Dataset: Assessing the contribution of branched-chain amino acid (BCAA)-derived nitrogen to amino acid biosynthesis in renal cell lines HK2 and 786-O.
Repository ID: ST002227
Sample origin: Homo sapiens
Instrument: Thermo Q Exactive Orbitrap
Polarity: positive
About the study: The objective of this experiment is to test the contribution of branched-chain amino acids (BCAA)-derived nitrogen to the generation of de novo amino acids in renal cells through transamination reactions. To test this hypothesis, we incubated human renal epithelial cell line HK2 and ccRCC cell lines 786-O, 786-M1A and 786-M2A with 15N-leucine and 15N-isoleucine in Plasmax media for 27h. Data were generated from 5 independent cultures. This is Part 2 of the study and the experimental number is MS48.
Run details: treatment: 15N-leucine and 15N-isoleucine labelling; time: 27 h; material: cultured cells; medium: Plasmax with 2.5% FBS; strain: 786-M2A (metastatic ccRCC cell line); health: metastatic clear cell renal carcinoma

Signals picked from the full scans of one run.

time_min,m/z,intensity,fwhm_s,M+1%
12.74,618.320,1.4e6,30,-
12.76,618.819,3.7e6,33,38
12.76,617.946,2.2e6,29,-
12.81,278.099,1.7e6,10,9
12.83,277.102,3.7e6,10,8
12.83,619.069,2.6e6,29,-
12.83,242.641,2.4e6,11,22
12.83,707.220,2.1e6,24,-
12.83,618.444,1.9e6,29,-
12.85,617.821,1.2e6,32,-
13.19,709.932,1.4e6,37,-
13.19,710.075,1.3e6,39,-
13.19,710.930,1.2e6,49,-
13.23,508.001,4.9e6,38,29
13.23,710.787,1.5e6,38,15
13.23,710.644,1.3e6,42,19
13.25,711.072,1.3e6,34,-
13.40,203.150,2.2e6,17,9
13.55,136.061,7.0e6,5,-
13.55,100.112,3.0e6,18,-
13.55,137.058,1.9e6,5,-
13.70,136.061,6.6e6,5,-
13.70,137.059,1.8e6,5,-
13.78,100.112,2.8e6,13,-
13.78,137.064,2.0e6,18,-
13.80,139.017,2.3e6,85,-
13.80,157.169,1.3e6,268,-
13.84,137.070,5.6e8,8,8
13.88,137.066,5.3e6,14,-
13.88,137.065,5.0e6,15,-
13.88,138.068,4.4e6,15,7
13.88,137.054,2.8e6,9,6
13.88,369.248,1.4e6,15,16
13.90,137.114,1.5e6,11,-
13.92,137.087,3.1e6,8,8
13.92,137.056,2.0e6,5,-
13.92,137.062,1.2e6,13,-
13.95,137.076,3.5e6,14,-
13.95,189.159,2.0e6,14,12
13.97,100.112,2.7e6,10,-
13.99,137.078,2.4e6,10,-
14.01,137.054,1.8e6,10,-
14.01,137.089,1.5e6,9,-
14.12,136.062,4.0e6,5,-
14.12,139.017,2.7e6,24,-
14.12,100.112,2.3e6,18,-
14.29,133.097,4.4e6,18,5
14.29,116.070,3.0e6,18,6
14.35,100.112,1.9e6,138,-
14.44,161.128,4.9e6,14,8
14.46,144.102,1.4e6,16,9
14.61,114.091,2.7e6,215,-
14.70,234.076,5.3e6,23,7
14.70,322.076,4.3e6,10,7
14.78,139.017,2.7e6,32,-
14.81,246.180,6.6e6,14,12
14.96,139.017,2.8e6,20,-
14.96,89.107,2.5e6,43,-
15.24,147.112,7.4e6,13,6
15.24,130.086,3.4e6,16,6
15.24,89.107,2.6e6,14,-
15.41,139.017,2.8e6,13,-
15.43,89.107,2.9e6,6,-
15.43,135.101,1.3e6,248,-
15.58,175.118,2.5e6,16,8
15.70,89.107,3.1e6,13,-
15.84,89.107,3.1e6,13,5
16.08,139.017,3.5e6,18,5
16.08,218.185,1.9e6,53,-
16.14,89.107,3.0e6,14,-
16.34,111.116,2.4e6,331,-
16.36,146.165,7.6e6,215,-
16.36,139.017,3.3e6,28,-
16.36,89.107,2.9e6,15,-
16.36,135.101,1.5e6,156,-
16.36,97.991,1.4e6,250,-
16.57,329.004,1.2e7,409,10
16.59,328.010,1.3e6,405,-
16.70,163.132,1.8e6,336,-
16.77,139.017,3.0e6,5,-
16.85,250.999,1.2e6,406,-
16.87,139.017,3.0e6,19,-
17.02,89.107,2.0e6,8,-
17.13,89.107,1.7e6,14,-
17.21,139.017,2.8e6,14,-
17.38,268.892,1.2e6,27,-
17.40,212.032,1.8e6,18,-
17.42,202.921,2.0e6,36,-
17.45,309.202,3.7e6,28,16
17.45,128.968,1.7e6,9,-
17.47,442.899,1.8e6,16,-
17.49,168.945,6.4e7,20,2
17.49,252.927,1.3e7,19,3
17.49,380.899,1.3e7,18,6
17.49,526.881,9.8e6,16,9
17.49,548.863,8.4e6,16,7
17.49,632.845,7.4e6,14,10
17.49,654.827,5.7e6,14,9
17.49,212.935,5.2e6,19,2
17.49,716.827,5.2e6,14,11
17.49,610.863,3.9e6,16,11
17.49,694.845,3.6e6,14,11
17.49,358.917,3.2e6,18,-
17.49,592.801,2.4e6,13,8
17.49,274.935,2.3e6,20,-
17.49,698.791,1.9e6,14,16
17.49,398.884,1.3e6,16,-
17.49,106.971,1.3e6,23,-
17.49,157.083,1.3e6,25,-
17.51,128.953,4.4e8,20,1
17.51,296.917,2.0e7,19,4
17.51,402.881,1.8e7,16,6
17.51,446.845,1.3e7,14,5
17.51,208.938,1.1e7,18,1
17.51,464.881,1.0e7,16,6
17.51,614.809,3.5e6,14,7
17.51,169.979,1.3e6,19,-
17.53,234.917,1.2e8,18,2
17.53,274.909,8.3e7,18,3
17.53,318.899,3.5e7,18,4
17.53,340.881,3.4e7,16,4
17.53,380.873,2.0e7,15,4
17.53,424.863,1.2e7,16,6
17.53,486.837,7.2e6,14,6
17.53,552.809,6.7e6,14,7
17.53,508.845,5.9e6,14,8
17.53,314.902,5.6e6,16,2
17.53,358.891,5.0e6,16,5
17.53,592.827,4.5e6,14,9
17.53,676.809,4.0e6,14,11
17.53,530.827,4.0e6,14,8
17.53,636.791,3.4e6,14,9
17.53,420.866,2.8e6,14,-
17.53,354.894,2.4e6,15,-
17.53,658.772,2.3e6,14,9
17.53,720.772,1.5e6,13,-
17.53,185.114,1.2e6,24,-
17.55,486.863,1.0e7,16,-
17.55,570.845,8.0e6,15,-
17.55,128.948,3.5e6,15,-
17.55,128.957,2.8e6,18,-
17.55,738.809,2.6e6,13,-
17.55,128.959,1.3e6,16,-
17.57,128.938,2.0e6,15,-
17.59,78.955,1.6e6,6,-
17.64,568.783,1.5e6,10,-
17.66,334.873,7.3e6,14,5
17.66,356.855,6.8e6,13,4
17.66,396.847,4.5e6,13,3
17.66,396.873,2.8e6,14,6
17.66,462.818,2.6e6,12,-
17.66,480.855,2.3e6,13,7
17.66,440.837,2.1e6,13,-
17.66,502.837,2.0e6,12,9
17.66,648.819,1.7e6,12,-
17.66,502.811,1.6e6,12,-
17.66,586.819,1.5e6,12,11
17.66,524.819,1.5e6,12,-
17.66,128.938,1.4e6,13,-
17.66,670.801,1.4e6,12,20
17.68,290.883,1.6e7,14,3
17.68,312.891,3.9e6,14,4
17.68,418.855,3.4e6,13,5
17.68,542.855,2.8e6,13,10
17.68,224.912,2.4e6,14,-
17.68,564.837,2.0e6,14,11
17.70,250.891,2.4e7,15,2
17.70,184.919,1.4e7,15,1
17.70,268.901,3.0e6,14,-
17.70,228.909,1.5e6,15,-
17.72,144.927,7.7e7,17,1
17.72,372.828,2.1e6,12,-
17.72,412.821,1.5e6,10,-
17.74,266.865,7.3e6,13,2
17.74,306.857,4.2e6,13,4
17.74,78.955,3.8e6,16,-
17.74,350.847,2.2e6,13,-
17.76,94.929,2.0e6,9,-
17.79,160.901,1.6e7,16,1
17.79,200.893,4.0e6,14,-
17.79,282.839,1.3e6,13,-
17.81,176.875,1.3e6,14,-
17.85,325.176,1.7e6,23,16
17.92,250.050,4.7e6,82,-
18.17,146.980,3.0e6,169,5
18.32,111.117,2.2e6,48,-
18.32,139.017,2.1e6,31,-
18.49,139.017,2.5e6,14,-
18.53,111.117,2.4e6,26,-
18.62,135.101,1.4e6,15,-
18.70,139.017,2.6e6,12,-
18.94,111.116,2.5e6,17,-
18.96,139.017,2.7e6,17,-
19.36,139.017,2.8e6,14,-
19.43,135.101,1.5e6,73,-
19.45,139.017,2.8e6,8,-
20.03,135.101,1.5e6,13,-
20.45,139.017,2.7e6,23,-
20.55,97.991,1.6e6,171,-
20.75,139.017,2.7e6,15,-
20.88,97.991,1.4e6,45,-
20.92,234.076,5.8e6,110,-
20.98,139.017,2.5e6,40,-
21.05,111.117,2.8e6,118,-
21.13,212.094,3.3e7,231,7
21.13,194.084,6.4e6,225,8
21.18,135.101,1.5e6,235,-
21.29,111.116,2.8e6,22,-
21.31,276.195,4.1e6,21,18
21.37,288.252,5.0e6,14,17
21.37,310.234,2.1e6,14,16
21.46,316.283,1.7e6,14,19
21.50,388.226,1.3e6,16,27
21.78,139.017,1.8e6,102,-
22.86,83.060,1.2e6,28,-
23.29,100.112,1.5e6,125,-
23.55,228.268,1.9e6,25,16
23.55,100.112,1.5e6,15,-
23.57,83.060,1.4e6,43,-
23.81,100.112,1.6e6,27,-
23.81,83.060,1.5e6,17,-
23.93,124.087,1.3e6,163,-
24.02,83.060,1.6e6,13,-
24.15,100.112,1.5e6,9,-
24.24,83.060,1.5e6,12,-
24.48,83.060,1.9e6,26,-
24.48,100.112,1.7e6,34,-
24.89,83.060,1.7e6,14,-
